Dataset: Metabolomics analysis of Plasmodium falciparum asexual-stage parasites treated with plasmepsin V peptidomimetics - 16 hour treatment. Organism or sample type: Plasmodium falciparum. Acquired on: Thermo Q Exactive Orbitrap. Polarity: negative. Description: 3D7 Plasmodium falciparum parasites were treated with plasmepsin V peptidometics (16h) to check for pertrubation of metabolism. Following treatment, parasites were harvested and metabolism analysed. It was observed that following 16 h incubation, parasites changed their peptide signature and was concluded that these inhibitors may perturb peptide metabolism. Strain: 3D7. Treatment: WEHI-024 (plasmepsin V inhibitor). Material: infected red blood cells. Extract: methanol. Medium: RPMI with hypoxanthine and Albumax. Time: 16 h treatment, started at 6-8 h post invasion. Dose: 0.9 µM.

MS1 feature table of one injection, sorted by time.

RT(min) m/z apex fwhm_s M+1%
6.20 515.850 1.1e5 10 -
6.20 100.974 9.7e4 4 -
6.20 144.046 7.5e4 17 -
6.20 144.955 6.3e4 12 -
6.21 610.825 1.1e5 30 -
6.21 748.531 9.9e4 7 -
6.21 129.017 9.6e4 27 -
6.21 960.675 7.4e4 5 -
6.21 928.720 5.9e4 7 -
6.23 601.806 1.6e5 20 -
6.23 652.818 9.6e4 14 -
6.23 738.115 7.8e4 8 -
6.24 683.442 1.7e5 18 -
6.24 780.761 1.1e5 34 -
6.26 908.709 2.9e5 160 -
6.26 760.755 1.3e5 15 -
6.26 826.732 9.3e4 104 -
6.26 716.789 8.6e4 10 -
6.26 800.773 6.9e4 15 -
6.26 686.780 6.7e4 13 -
6.28 379.890 6.2e4 7 -
6.28 377.983 5.7e4 17 -
6.29 732.095 1.4e5 14 -
6.29 861.674 8.8e4 21 -
6.29 655.290 5.9e4 8 -
6.31 172.134 2.5e5 33 -
6.31 188.912 1.0e5 5 -
6.31 673.485 7.6e4 5 -
6.31 294.938 6.8e4 12 -
6.32 897.712 2.0e5 63 -
6.32 537.833 1.5e5 29 -
6.32 557.843 7.6e4 11 -
6.32 700.529 5.6e4 12 -
6.34 802.743 2.2e5 126 -
6.34 950.692 1.3e5 36 -
6.34 122.985 1.0e5 4 -
6.34 188.916 7.0e4 10 -
6.34 129.056 5.1e4 8 -
6.34 722.513 5.1e4 15 -
6.36 866.720 9.3e4 33 -
6.36 198.984 9.2e4 37 -
6.36 108.996 6.7e4 11 -
6.37 1142.620 7.9e4 11 -
6.37 1015.679 7.3e4 12 -
6.37 772.747 5.5e4 22 -
6.39 590.815 2.1e5 174 -
6.39 749.765 1.2e5 9 -
6.39 970.689 1.2e5 62 -
6.39 580.314 8.5e4 9 -
6.41 855.730 1.1e5 6 -
6.41 666.783 8.8e4 9 -
6.41 853.757 5.8e4 16 -
6.41 919.702 5.7e4 9 -
6.42 101.989 1.1e5 67 -
6.42 767.417 1.1e5 17 -
6.42 655.290 5.7e4 10 -
6.44 732.426 6.7e4 8 -
6.44 906.734 6.4e4 12 -
6.44 878.211 6.0e4 7 -
6.44 932.696 5.2e4 9 -
6.45 898.210 6.9e4 9 -
6.47 652.791 8.0e4 8 -
6.47 122.983 7.3e4 7 -
6.47 100.997 6.7e4 7 -
6.47 702.794 6.6e4 35 -
6.47 729.564 4.8e4 17 -
6.49 959.671 1.2e5 28 -
6.49 746.756 6.3e4 16 -
6.49 648.120 5.0e4 17 -
6.50 560.318 9.9e4 4 -
6.50 599.832 5.8e4 7 -
6.50 917.727 5.7e4 15 -
6.52 877.705 2.6e5 139 -
6.52 158.991 1.5e5 98 -
6.52 705.798 9.5e4 10 -
6.52 833.743 8.9e4 11 -
6.52 100.979 7.7e4 30 -
6.52 966.014 6.9e4 14 -
6.54 754.085 1.5e5 14 -
6.54 719.264 1.0e5 26 -
6.54 188.962 7.9e4 18 -
6.54 228.890 6.7e4 12 -
6.54 944.026 6.5e4 14 -
6.54 872.665 5.9e4 12 -
6.54 580.813 5.3e4 7 -
6.54 524.869 4.8e4 9 -
6.55 507.835 1.5e5 145 -
6.55 813.737 7.5e4 28 -
6.55 325.904 6.0e4 15 -
6.55 1049.988 5.2e4 7 -
6.57 228.894 6.3e4 8 -
6.57 100.999 5.9e4 9 -
6.58 666.281 1.1e5 17 -
6.58 838.061 1.1e5 14 -
6.58 119.050 6.4e4 7 -
6.60 860.050 8.8e4 12 -
6.60 895.654 7.6e4 13 -
6.60 686.782 5.0e4 5 -
6.62 864.734 1.0e5 11 -
6.63 613.300 1.1e5 28 -
6.63 100.978 6.1e4 4 -
6.65 431.868 2.0e5 91 -
6.65 85.027 1.0e5 47 -
6.65 766.541 8.6e4 14 -
6.65 889.703 7.6e4 8 -
6.65 122.985 6.1e4 8 -
6.65 1001.335 4.8e4 18 -
6.66 758.773 8.7e4 9 -
6.66 188.917 6.7e4 10 -
6.66 228.902 6.0e4 10 -
6.66 931.195 5.8e4 11 -
6.66 740.524 5.2e4 8 -
6.68 686.281 9.7e4 16 -
6.68 633.299 8.2e4 17 -
6.68 960.677 6.6e4 7 -
6.68 504.860 6.2e4 12 -
6.68 100.993 4.7e4 7 -
6.70 348.889 1.7e5 73 -
6.70 719.767 1.0e5 7 -
6.70 91.639 7.4e4 46 -
6.70 451.329 6.7e4 19 -
6.70 746.756 6.4e4 17 -
6.71 772.248 7.4e4 6 -
6.71 548.827 5.8e4 19 -
6.71 844.573 5.5e4 17 -
6.71 906.738 4.9e4 11 -
6.71 752.554 4.8e4 10 -
6.73 792.245 8.9e4 13 -
6.73 887.692 5.0e4 22 87
6.73 513.329 4.7e4 10 -
6.75 722.514 5.2e4 6 -
6.75 966.016 4.8e4 11 -
6.75 774.546 4.6e4 18 -
6.78 368.384 2.5e5 57 -
6.78 822.755 7.7e4 10 -
6.78 695.467 5.6e4 14 -
6.78 655.290 5.4e4 3 -
6.78 714.816 4.9e4 9 -
6.80 228.908 7.6e4 6 -
6.80 557.843 6.4e4 9 -
6.81 1116.639 6.2e4 16 -
6.81 992.689 5.8e4 7 -
6.81 1056.651 5.7e4 11 -
6.81 738.114 5.3e4 10 -
6.83 707.772 1.3e5 49 -
6.83 630.834 5.4e4 20 -
6.84 495.841 8.6e4 6 -
6.86 739.261 8.7e4 6 -
6.88 860.048 8.2e4 11 -
6.88 1089.639 5.6e4 24 -
6.88 832.514 5.3e4 7 -
6.88 845.645 5.0e4 7 -
6.89 845.231 6.7e4 6 78
6.91 758.782 8.6e4 4 -
6.91 1003.671 7.2e4 19 -
6.91 701.516 4.8e4 10 -
6.93 764.570 1.2e5 31 -
6.93 188.968 9.1e4 7 -
6.93 666.783 8.3e4 7 -
6.93 904.554 5.1e4 9 -
6.93 137.024 4.6e4 10 -
6.94 580.315 1.0e5 8 -
6.94 188.911 8.5e4 7 -
6.94 206.047 8.2e4 17 -
6.94 122.984 7.8e4 4 -
6.94 228.975 7.8e4 8 -
6.94 100.998 7.7e4 5 -
6.94 903.718 7.1e4 20 -
6.94 122.953 6.4e4 11 -
6.94 188.916 5.3e4 16 -
6.94 100.975 5.2e4 12 -
6.96 682.126 5.3e4 7 -
6.99 504.860 5.1e4 12 -
6.99 890.707 4.7e4 12 -
7.01 560.817 6.1e4 18 -
7.02 860.050 9.2e4 14 -
7.02 838.060 7.4e4 5 -
7.02 100.979 6.4e4 16 -
7.02 157.051 5.3e4 8 -
7.04 643.798 1.3e5 18 -
7.04 353.049 1.1e5 20 -
7.04 226.165 9.9e4 16 -
7.04 825.228 9.0e4 16 -
7.04 864.731 8.9e4 31 -
7.04 122.958 7.1e4 14 -
7.04 789.784 5.7e4 6 -
7.06 767.416 1.3e5 18 -
7.06 420.877 8.0e4 18 -
7.06 91.022 6.0e4 6 -
7.06 273.925 4.8e4 12 -
7.07 674.799 1.4e5 23 -
7.07 732.095 1.3e5 20 -
7.07 873.382 7.8e4 12 -
7.07 377.983 5.9e4 8 -
7.09 303.909 1.1e5 31 -
7.09 719.264 9.4e4 14 -
7.09 732.429 7.9e4 6 -
7.09 673.484 7.6e4 22 -
7.09 822.754 6.7e4 6 -
7.09 683.819 6.2e4 17 -
